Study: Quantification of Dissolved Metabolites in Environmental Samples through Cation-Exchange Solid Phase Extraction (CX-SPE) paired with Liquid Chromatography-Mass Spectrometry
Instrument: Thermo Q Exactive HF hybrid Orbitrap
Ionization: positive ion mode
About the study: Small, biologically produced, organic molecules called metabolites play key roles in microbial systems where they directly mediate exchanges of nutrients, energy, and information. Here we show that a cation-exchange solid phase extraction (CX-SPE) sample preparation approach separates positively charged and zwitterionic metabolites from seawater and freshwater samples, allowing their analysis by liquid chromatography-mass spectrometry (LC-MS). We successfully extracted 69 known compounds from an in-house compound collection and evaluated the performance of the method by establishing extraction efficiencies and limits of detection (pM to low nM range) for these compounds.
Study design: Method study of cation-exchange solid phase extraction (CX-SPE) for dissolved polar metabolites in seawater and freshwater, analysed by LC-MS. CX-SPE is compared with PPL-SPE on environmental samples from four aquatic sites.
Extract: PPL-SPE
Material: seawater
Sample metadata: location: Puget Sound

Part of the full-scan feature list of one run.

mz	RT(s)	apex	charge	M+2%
355.020	763	1.8e4	-	-
246.963	764	2.1e4	-	-
167.023	765	1.4e5	-	-
127.025	765	9.2e4	-	-
238.976	765	5.1e4	-	-
378.111	765	3.0e4	-	-
228.997	766	6.9e4	-	-
184.980	766	4.5e4	-	-
195.012	766	2.0e4	-	-
216.994	767	1.0e5	-	-
294.969	767	3.7e4	-	-
204.979	767	2.0e4	-	-
162.998	768	2.7e4	-	-
172.024	768	2.2e4	-	-
224.972	768	1.7e4	-	-
105.045	769	7.4e4	-	-
192.138	772	3.7e4	-	-
314.017	774	1.6e4	-	-
112.062	777	6.4e4	-	-
96.056	777	4.8e4	-	-
97.051	777	2.1e4	-	-
161.128	779	4.8e4	-	-
165.071	779	1.7e4	-	-
212.055	779	1.6e4	-	-
213.094	780	2.1e4	-	-
70.041	782	1.8e4	-	-
362.023	783	3.4e4	-	-
186.912	783	2.1e4	-	-
135.067	785	1.7e4	-	-
181.033	786	7.6e4	-	-
179.035	787	1.6e5	-	-
115.964	789	2.0e4	-	-
130.958	790	1.7e4	-	-
213.160	790	1.6e4	-	-
202.934	791	2.4e4	-	-
208.934	793	3.1e4	-	-
105.045	794	7.4e4	-	-
180.982	797	1.6e4	-	-
146.926	797	1.6e4	-	-
178.993	799	2.2e4	-	-
274.057	799	1.8e4	-	-
292.876	802	3.1e4	-	-
163.033	802	1.6e4	-	-
102.075	807	1.7e4	-	-
105.045	808	7.4e4	-	-
318.900	810	2.4e4	-	-
195.123	812	2.0e4	-	-
157.134	812	1.8e4	-	-
105.045	814	7.2e4	-	-
322.910	814	2.4e4	-	-
275.091	814	1.9e4	-	-
298.909	815	1.7e4	-	-
275.277	816	1.8e4	-	-
540.210	818	1.9e4	-	-
402.016	818	1.6e4	-	-
97.992	819	1.1e5	-	-
296.052	819	3.5e4	-	-
122.060	819	1.6e4	-	-
144.927	822	1.9e5	-	-
96.958	822	1.8e4	-	-
105.045	824	7.0e4	-	-
129.957	825	2.8e4	-	-
226.904	826	2.1e4	-	-
184.920	826	1.8e4	-	-
213.094	830	2.1e4	-	-
105.045	831	6.0e4	-	-
140.986	834	6.5e4	-	-
150.091	835	2.5e4	-	-
162.929	835	1.7e4	-	-
340.882	838	3.3e4	-	-
290.884	838	1.8e4	-	-
274.910	839	8.4e4	-	-
78.956	839	3.9e4	-	-
234.918	840	1.7e5	-	-
250.025	840	1.9e4	-	-
422.869	841	1.7e4	-	-
304.899	843	1.7e4	-	-
402.883	844	1.9e4	-	-
250.892	844	3.4e4	-	-
126.970	847	2.6e4	-	-
226.936	848	4.0e4	-	-
145.985	848	2.6e4	-	-
292.908	849	2.3e4	-	-
186.944	850	9.6e4	1	17
105.045	850	6.8e4	-	-
120.972	850	5.5e4	-	-
296.918	850	2.5e4	-	-
217.089	850	1.7e4	-	-
122.006	851	6.7e4	-	-
144.113	851	2.2e4	-	-
168.946	852	1.3e5	-	-
202.922	857	2.3e4	-	-
168.069	864	1.6e4	-	-
196.941	869	3.2e4	-	-
105.045	872	6.7e4	-	-
134.967	872	3.9e4	-	-
722.509	872	1.7e4	-	-
151.035	872	1.6e4	-	-
156.948	873	7.0e4	-	-
310.877	873	2.6e4	-	-
262.912	873	2.0e4	-	-
346.054	873	1.9e4	-	-
222.879	874	1.9e4	-	-
88.076	876	1.2e5	-	-
376.008	876	2.4e4	-	-
270.885	877	5.5e4	-	-
204.913	879	1.3e5	-	-
276.898	879	3.8e4	-	-
298.880	879	2.8e4	-	-
220.887	879	2.2e4	-	-
222.911	880	3.9e4	-	-
223.945	880	3.6e4	-	-
166.916	880	3.0e4	-	-
180.894	881	6.3e4	-	-
346.844	881	2.1e4	-	-
306.852	882	8.5e4	-	-
284.870	883	1.7e5	-	-
300.843	883	2.7e4	-	-
354.026	884	1.0e5	1	-
404.819	884	7.0e4	-	-
426.802	884	2.4e4	-	-
165.071	884	2.2e4	-	-
303.902	884	2.1e4	-	-
312.041	884	1.9e4	-	-
322.826	884	1.7e4	-	-
473.976	885	5.6e4	-	-
460.814	885	3.4e4	-	-
524.770	885	2.6e4	-	-
180.109	885	1.8e4	-	-
272.152	885	1.6e4	-	-
278.862	886	6.8e4	-	-
502.787	886	6.6e4	-	-
252.137	886	4.3e4	-	-
622.736	886	3.4e4	-	-
617.780	886	2.7e4	-	-
593.925	886	2.3e4	-	-
518.760	886	1.8e4	-	-
216.095	886	1.8e4	-	-
580.763	886	1.6e4	-	-
183.965	887	1.1e5	-	-
377.882	887	4.5e4	-	-
384.832	887	2.5e4	-	-
189.019	888	2.3e4	-	-
533.350	888	1.8e4	-	-
372.926	889	6.3e4	-	-
158.912	889	4.5e4	-	-
223.977	889	4.4e4	-	-
216.078	889	3.9e4	-	-
607.869	889	3.5e4	-	-
313.143	889	2.5e4	-	-
98.985	889	2.0e4	-	-
536.165	889	1.6e4	-	-
217.076	890	1.4e5	-	-
396.394	890	7.7e4	1	-
492.323	890	2.0e4	-	-
212.164	890	1.6e4	-	-
265.003	891	1.4e5	-	-
323.056	891	7.0e4	-	-
487.920	891	5.2e4	-	-
602.914	891	4.7e4	-	-
712.952	891	3.9e4	-	-
179.010	891	3.7e4	-	-
276.964	891	3.5e4	-	-
717.908	891	3.4e4	-	-
260.001	891	2.6e4	-	-
229.199	891	2.3e4	-	-
217.085	891	1.8e4	-	-
248.022	892	1.4e5	-	-
202.997	892	1.3e5	1	16
244.024	892	1.2e5	1	18
220.916	892	1.0e5	-	-
235.950	892	6.2e4	-	-
367.971	892	6.1e4	-	-
482.965	892	6.0e4	-	-
221.008	892	5.5e4	-	-
597.959	892	5.0e4	-	-
363.015	892	4.4e4	-	-
478.009	892	3.9e4	-	-
135.024	892	3.7e4	-	-
230.995	892	3.4e4	-	-
292.014	892	3.1e4	-	-
120.957	892	2.4e4	-	-
707.996	892	2.1e4	-	-
832.901	892	2.1e4	-	-
213.094	893	4.1e4	-	-
593.003	893	3.5e4	-	-
465.925	893	2.6e4	-	-
827.945	893	2.3e4	-	-
153.957	893	1.8e4	-	-
391.958	893	1.8e4	-	-
317.991	893	1.6e4	-	-
252.977	893	1.4e5	-	-
139.979	893	1.9e4	-	-
292.942	893	1.7e4	-	-
143.118	893	1.6e4	-	-
164.007	894	9.0e4	-	-
290.072	894	7.3e4	-	-
218.974	894	3.4e4	-	-
470.881	894	2.7e4	-	-
251.991	895	4.4e4	-	-
